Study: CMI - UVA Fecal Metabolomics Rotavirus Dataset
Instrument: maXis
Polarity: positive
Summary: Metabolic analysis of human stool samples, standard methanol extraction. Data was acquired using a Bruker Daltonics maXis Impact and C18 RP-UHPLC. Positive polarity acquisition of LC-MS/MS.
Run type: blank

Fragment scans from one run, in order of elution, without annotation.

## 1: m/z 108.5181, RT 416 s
(78.0000 245)
(82.9950 113)
(86.0060 512)
(87.0044 838)
(89.0061 129)
(90.9470 126)
(96.0092 999)
(97.0104 235)
(98.0149 493)
(105.0151 113)

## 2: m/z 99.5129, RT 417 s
(78.9988 228)
(79.9967 60)
(87.0043 215)
(88.0045 695)
(89.0023 184)
(92.9467 50)
(96.0092 615)
(97.0100 999)
(97.0967 58)
(98.0077 531)

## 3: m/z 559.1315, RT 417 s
(100.1154 187)
(125.0215 180)
(181.9865 165)
(225.0396 195)
(318.8162 165)
(356.0721 262)
(358.0680 176)
(556.5212 221)
(557.5220 258)
(559.1294 999)

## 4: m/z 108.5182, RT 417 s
(77.9978 97)
(86.0049 125)
(86.1179 80)
(87.0048 623)
(90.9444 52)
(95.0110 97)
(96.0087 999)
(98.0097 131)
(105.0165 174)
(106.0170 73)

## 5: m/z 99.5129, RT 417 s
(75.9364 33)
(87.0046 178)
(88.0046 503)
(89.0014 194)
(96.0112 197)
(96.9666 37)
(97.0101 999)
(98.0102 125)

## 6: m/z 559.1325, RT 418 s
(115.9987 114)
(146.0044 130)
(191.0025 123)
(223.0589 154)
(225.0435 118)
(256.8183 130)
(261.8963 130)
(278.1459 109)
(300.0716 128)
(559.1379 999)

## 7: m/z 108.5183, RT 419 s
(83.9816 142)
(84.9453 125)
(87.0046 999)
(88.0046 198)
(96.0092 491)
(97.0100 274)
(98.0087 148)
(99.0163 155)
(105.0168 241)
(106.0161 260)

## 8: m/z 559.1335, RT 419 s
(131.0692 81)
(223.0605 93)
(227.0437 208)
(267.0161 81)
(301.0487 118)
(307.2637 98)
(314.7359 91)
(357.0645 132)
(403.7806 85)
(559.1346 999)

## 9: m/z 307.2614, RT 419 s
(132.9632 128)
(133.9277 170)
(134.9331 131)
(135.9281 276)
(221.1192 174)
(241.0563 195)
(281.9001 191)
(283.1234 138)
(305.2448 999)
(307.2653 744)

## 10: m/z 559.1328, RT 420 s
(95.0194 62)
(123.0445 113)
(178.0396 58)
(223.0718 75)
(229.0006 92)
(249.9954 56)
(315.2436 56)
(373.1041 69)
(387.2838 74)
(559.1350 999)

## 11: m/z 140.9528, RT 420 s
(88.0036 182)
(89.0047 182)
(99.0865 161)
(112.9896 165)
(113.9547 152)
(115.9644 339)
(116.9726 241)
(120.0275 250)
(133.9582 165)
(140.9517 999)

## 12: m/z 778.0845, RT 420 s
(168.0608 117)
(183.9522 171)
(561.9751 171)
(603.5272 136)
(605.5434 176)
(693.9456 192)
(693.9929 999)
(694.9869 122)
(736.0284 218)
(737.0381 209)

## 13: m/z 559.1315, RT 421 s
(154.9045 97)
(223.0632 142)
(225.0493 127)
(270.9358 91)
(355.0692 121)
(356.0839 85)
(373.1237 110)
(501.0127 85)
(557.3818 136)
(559.1260 999)

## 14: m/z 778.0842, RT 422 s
(140.9535 124)
(226.9197 139)
(299.0610 205)
(429.9534 147)
(430.9267 152)
(567.3596 134)
(579.9966 126)
(614.2712 134)
(693.9883 999)
(736.0400 247)

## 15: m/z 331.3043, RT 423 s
(75.0252 380)
(77.0040 403)
(79.0216 271)
(95.0155 423)
(117.0760 688)
(129.0754 276)
(131.0881 657)
(313.2942 999)
(314.3021 291)
(331.3049 645)

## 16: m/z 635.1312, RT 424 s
(87.0429 81)
(107.0912 117)
(122.9747 117)
(153.0563 88)
(285.0100 97)
(305.2554 152)
(337.1638 97)
(407.3134 110)
(633.1414 295)
(635.1339 999)

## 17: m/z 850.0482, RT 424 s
(175.9848 57)
(227.9292 41)
(243.9413 47)
(245.9380 103)
(248.9214 35)
(319.9306 40)
(675.9788 109)
(808.0021 999)
(809.0038 286)
(850.0510 133)

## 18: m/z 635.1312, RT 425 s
(179.0662 90)
(237.2233 108)
(333.2098 97)
(356.0693 92)
(407.3055 160)
(408.2983 118)
(451.1992 101)
(572.7849 94)
(633.1422 328)
(635.1336 999)

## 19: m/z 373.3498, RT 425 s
(75.0290 100)
(95.0166 122)
(99.0615 124)
(113.0771 86)
(117.0729 67)
(135.0816 59)
(147.0803 58)
(313.2943 260)
(331.3046 999)
(332.3040 176)

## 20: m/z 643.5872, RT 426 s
(87.9862 264)
(121.0116 536)
(137.0085 324)
(153.0038 859)
(171.0130 332)
(391.3164 340)
(392.3032 252)
(393.3145 224)
(553.5125 200)
(643.5906 999)

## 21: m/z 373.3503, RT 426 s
(75.0257 191)
(77.0046 127)
(85.0467 157)
(95.0166 294)
(117.0730 114)
(295.2831 116)
(331.3061 999)
(349.3152 142)
(350.3137 132)
(355.0703 134)

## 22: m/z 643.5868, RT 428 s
(118.9973 165)
(137.0099 388)
(151.0751 165)
(153.0014 216)
(155.0180 304)
(171.0144 746)
(344.8206 155)
(391.3052 310)
(392.2866 155)
(643.5888 999)

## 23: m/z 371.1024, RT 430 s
(91.0591 117)
(95.0167 243)
(167.0572 104)
(285.0125 332)
(299.0645 140)
(313.2907 481)
(331.3059 999)
(332.3063 110)
(355.0699 243)
(369.2321 106)

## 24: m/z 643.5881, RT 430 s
(121.0150 352)
(140.9010 184)
(153.0026 265)
(155.0250 291)
(171.0148 556)
(283.2576 155)
(391.3134 718)
(392.3128 181)
(393.3081 162)
(643.5884 999)

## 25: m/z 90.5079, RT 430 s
(78.9993 108)
(79.0201 98)
(84.9455 96)
(87.0064 342)
(88.0042 999)
(89.0018 80)

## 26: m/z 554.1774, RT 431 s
(95.0118 325)
(115.9652 465)
(207.0347 367)
(223.0653 584)
(225.0447 999)
(297.0863 316)
(299.0648 483)
(355.0757 547)
(371.1082 663)
(373.1001 331)

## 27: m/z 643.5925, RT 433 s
(93.0388 164)
(121.0154 354)
(137.0094 779)
(153.0069 237)
(155.0189 879)
(171.0145 748)
(207.9915 150)
(309.1993 147)
(391.2977 267)
(643.5942 999)

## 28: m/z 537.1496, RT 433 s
(223.0669 704)
(225.0437 525)
(250.9641 432)
(285.0085 272)
(299.0657 529)
(355.0716 999)
(356.0641 466)
(368.2865 317)
(371.1042 858)
(372.1094 272)

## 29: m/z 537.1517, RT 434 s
(223.0671 434)
(225.0462 254)
(285.0090 279)
(299.0612 220)
(355.0715 999)
(356.0660 245)
(357.0716 259)
(358.0651 163)
(371.1058 171)
(372.1052 263)

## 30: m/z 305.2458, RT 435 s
(91.0542 83)
(117.0772 119)
(158.8979 197)
(176.9551 111)
(187.0361 104)
(203.8721 96)
(209.0831 158)
(221.0202 83)
(262.8896 96)
(305.2495 999)

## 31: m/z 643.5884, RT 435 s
(121.0153 365)
(122.0121 273)
(123.0402 421)
(137.0110 478)
(153.0012 245)
(155.0186 369)
(171.0145 742)
(319.2157 193)
(391.3120 289)
(643.5865 999)

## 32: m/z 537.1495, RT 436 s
(223.0666 404)
(225.0437 490)
(226.0446 153)
(266.9992 216)
(285.0110 230)
(299.0632 240)
(355.0713 999)
(356.0680 217)
(371.1043 415)
(373.0854 225)

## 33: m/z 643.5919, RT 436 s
(121.0138 148)
(122.0133 138)
(137.0095 215)
(153.0049 157)
(155.0210 145)
(171.0169 204)
(391.3055 143)
(392.3092 288)
(407.3039 107)
(643.5933 999)

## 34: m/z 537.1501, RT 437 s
(207.0361 352)
(223.0635 797)
(225.0448 328)
(266.9974 492)
(285.0204 269)
(299.0630 459)
(355.0722 999)
(356.0728 597)
(357.0677 345)
(371.1006 628)

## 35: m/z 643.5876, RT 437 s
(121.0127 855)
(137.0090 999)
(153.0027 527)
(155.0228 372)
(171.0148 671)
(172.0182 450)
(181.0822 195)
(391.3059 328)
(392.3189 269)
(643.5895 560)

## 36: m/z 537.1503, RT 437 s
(191.0026 187)
(223.0640 326)
(225.0446 560)
(285.0103 427)
(286.0071 131)
(299.0601 270)
(355.0732 999)
(356.0765 328)
(357.0703 174)
(371.1014 358)

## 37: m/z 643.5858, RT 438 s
(121.0130 336)
(137.0103 343)
(138.0079 160)
(171.0145 336)
(173.0197 191)
(371.8558 114)
(391.3129 359)
(392.3162 158)
(536.6314 125)
(643.5923 999)

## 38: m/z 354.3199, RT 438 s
(75.0287 338)
(77.0049 310)
(95.0158 406)
(101.0415 212)
(117.0721 331)
(131.0900 545)
(135.0854 294)
(147.0833 218)
(313.2967 652)
(331.3059 999)

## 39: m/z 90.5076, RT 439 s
(78.9325 174)
(79.0000 133)
(87.0045 740)
(88.0050 999)
(89.0024 303)

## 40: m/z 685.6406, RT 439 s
(137.0096 418)
(153.0043 220)
(171.0147 433)
(331.2994 200)
(353.2880 999)
(391.3080 280)
(514.4190 194)
(643.5913 735)
(644.5909 262)
(685.6351 253)

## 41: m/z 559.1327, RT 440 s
(223.0642 77)
(225.0527 57)
(226.0459 46)
(355.0743 27)
(357.0692 49)
(371.1008 26)
(372.1064 24)
(373.1067 42)
(374.1060 44)
(559.1317 999)

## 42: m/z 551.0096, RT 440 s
(115.9637 585)
(207.0343 330)
(209.0154 182)
(223.0647 405)
(225.0437 999)
(285.0112 165)
(299.0639 286)
(355.0732 733)
(371.1050 436)
(372.0984 183)

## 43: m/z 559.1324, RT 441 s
(123.0441 20)
(223.0657 36)
(224.0660 36)
(225.0565 58)
(283.0463 30)
(357.0693 101)
(358.0758 34)
(373.1017 42)
(374.1029 21)
(559.1336 999)

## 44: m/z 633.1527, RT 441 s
(85.1005 87)
(125.0961 105)
(155.0206 95)
(225.0409 107)
(250.9743 137)
(298.0858 151)
(299.0660 109)
(357.0652 176)
(509.2150 109)
(633.1466 999)

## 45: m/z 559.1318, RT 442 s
(190.9991 19)
(208.0355 21)
(224.0587 24)
(225.0618 48)
(226.0433 32)
(227.0415 28)
(267.0031 27)
(285.0085 21)
(357.0700 75)
(559.1345 999)

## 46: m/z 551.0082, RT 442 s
(207.0344 495)
(209.0119 412)
(223.0655 852)
(225.0438 999)
(266.9996 390)
(268.9773 440)
(285.0097 501)
(299.0646 659)
(355.0718 898)
(371.1013 632)

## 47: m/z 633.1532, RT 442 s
(101.0731 96)
(224.0684 155)
(225.1223 96)
(249.1087 98)
(283.0485 102)
(356.0756 124)
(398.0295 102)
(404.1802 100)
(593.8972 120)
(633.1520 999)

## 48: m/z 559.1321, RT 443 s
(209.0345 41)
(223.0667 42)
(225.0454 42)
(225.0586 46)
(287.0092 33)
(299.0598 41)
(301.0650 99)
(357.0718 60)
(373.1007 44)
(559.1315 999)

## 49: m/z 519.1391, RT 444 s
(149.0476 139)
(167.0581 430)
(225.0451 144)
(281.0534 147)
(283.0283 115)
(299.0665 999)
(300.0683 129)
(326.9694 101)
(344.9725 99)
(415.0371 159)

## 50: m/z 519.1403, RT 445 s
(149.0444 322)
(167.0537 590)
(225.0435 216)
(267.0002 354)
(283.0263 218)
(299.0646 999)
(300.0680 245)
(344.9803 280)
(346.9826 211)
(415.0368 369)

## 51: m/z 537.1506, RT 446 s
(207.0346 226)
(223.0650 535)
(225.0450 433)
(266.9998 196)
(285.0105 322)
(299.0626 348)
(355.0704 999)
(356.0734 180)
(357.0688 239)
(371.1040 376)

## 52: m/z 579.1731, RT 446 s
(80.9468 152)
(147.0650 154)
(149.0412 173)
(167.0553 218)
(239.0940 228)
(283.0333 152)
(299.0666 999)
(300.0710 301)
(344.9789 242)
(503.1059 159)

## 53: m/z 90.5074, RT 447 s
(78.0002 274)
(78.9331 166)
(78.9994 345)
(81.0451 232)
(85.0203 125)
(87.0066 285)
(88.0051 999)
(89.0042 327)

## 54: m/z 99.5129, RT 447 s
(77.9997 31)
(78.9990 93)
(79.9963 34)
(87.0046 68)
(88.0041 534)
(88.0254 35)
(89.0024 173)
(96.0099 154)
(97.0099 999)
(98.0075 286)

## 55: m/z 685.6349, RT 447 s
(121.0141 539)
(137.0086 838)
(153.0039 611)
(171.0133 999)
(331.3049 353)
(353.2892 778)
(391.3059 288)
(643.5941 838)
(644.5867 743)
(645.5775 339)

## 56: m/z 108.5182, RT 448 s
(77.9971 86)
(84.0026 63)
(86.0067 217)
(87.0046 999)
(88.0050 195)
(96.0096 498)
(97.0110 418)
(98.0126 432)
(106.0143 530)
(107.0125 244)

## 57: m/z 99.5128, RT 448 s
(87.0050 33)
(88.0046 325)
(96.0098 106)
(97.0100 999)
(98.0078 244)

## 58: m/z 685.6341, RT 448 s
(121.0130 365)
(137.0094 409)
(153.0052 393)
(171.0177 300)
(353.2845 999)
(354.2926 342)
(524.4106 170)
(643.5965 459)
(644.5865 203)
(685.6427 271)

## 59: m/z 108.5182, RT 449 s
(86.0074 248)
(87.0041 496)
(88.0037 277)
(89.0053 169)
(96.0092 614)
(97.0104 820)
(98.0081 440)
(100.0146 451)
(105.0143 124)
(106.0153 999)

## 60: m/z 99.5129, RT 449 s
(78.9990 118)
(83.0864 31)
(83.9961 86)
(87.0035 47)
(88.0045 609)
(89.0014 247)
(96.0090 82)
(97.0098 999)
(97.0362 31)
(98.0090 370)
